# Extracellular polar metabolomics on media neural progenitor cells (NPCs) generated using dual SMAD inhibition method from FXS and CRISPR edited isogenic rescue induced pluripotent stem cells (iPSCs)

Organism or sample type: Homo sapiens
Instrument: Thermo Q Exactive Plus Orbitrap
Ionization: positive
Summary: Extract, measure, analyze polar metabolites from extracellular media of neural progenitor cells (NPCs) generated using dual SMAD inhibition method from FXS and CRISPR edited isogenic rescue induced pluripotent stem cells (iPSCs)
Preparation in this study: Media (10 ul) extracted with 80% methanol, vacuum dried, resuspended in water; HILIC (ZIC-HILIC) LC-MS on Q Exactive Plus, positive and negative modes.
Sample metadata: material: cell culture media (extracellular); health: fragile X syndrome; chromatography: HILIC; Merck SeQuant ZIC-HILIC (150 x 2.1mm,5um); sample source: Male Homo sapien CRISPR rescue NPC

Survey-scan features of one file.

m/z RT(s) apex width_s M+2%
124.087 29 3.6e6 25 -
90.092 39 1.1e6 39 -
88.076 41 4.5e6 25 -
73.077 46 7.0e5 110 -
130.159 51 1.3e7 37 -
115.087 72 7.8e5 78 -
98.072 72 6.7e5 111 -
119.090 74 8.5e5 92 -
88.076 78 4.4e6 6 -
90.092 79 1.1e6 7 -
105.102 87 2.8e6 27 -
88.076 88 4.5e6 12 -
126.055 88 3.6e6 98 -
168.069 88 3.6e6 105 -
237.196 88 1.0e6 43 -
90.092 90 1.2e6 12 -
90.092 100 1.0e6 9 -
144.982 100 7.7e5 51 -
124.087 101 4.0e6 82 -
127.087 104 6.6e5 20 -
487.268 113 1.3e6 9 -
449.312 116 3.0e7 10 4
336.228 116 3.5e6 10 -
393.286 116 3.3e6 10 -
471.294 116 2.7e6 12 4
376.259 116 2.2e6 10 -
114.092 116 1.6e6 12 -
494.370 116 1.2e6 9 -
113.060 116 5.6e5 19 -
404.207 118 1.2e6 12 -
432.238 118 6.7e5 12 -
105.070 118 5.4e5 10 -
387.180 120 3.2e6 12 4
288.253 124 8.8e5 14 -
279.093 127 9.7e6 12 2
240.180 127 6.1e5 9 -
200.164 131 5.4e5 10 -
692.406 131 4.7e5 12 -
290.269 133 9.0e5 10 -
716.434 133 7.6e5 13 -
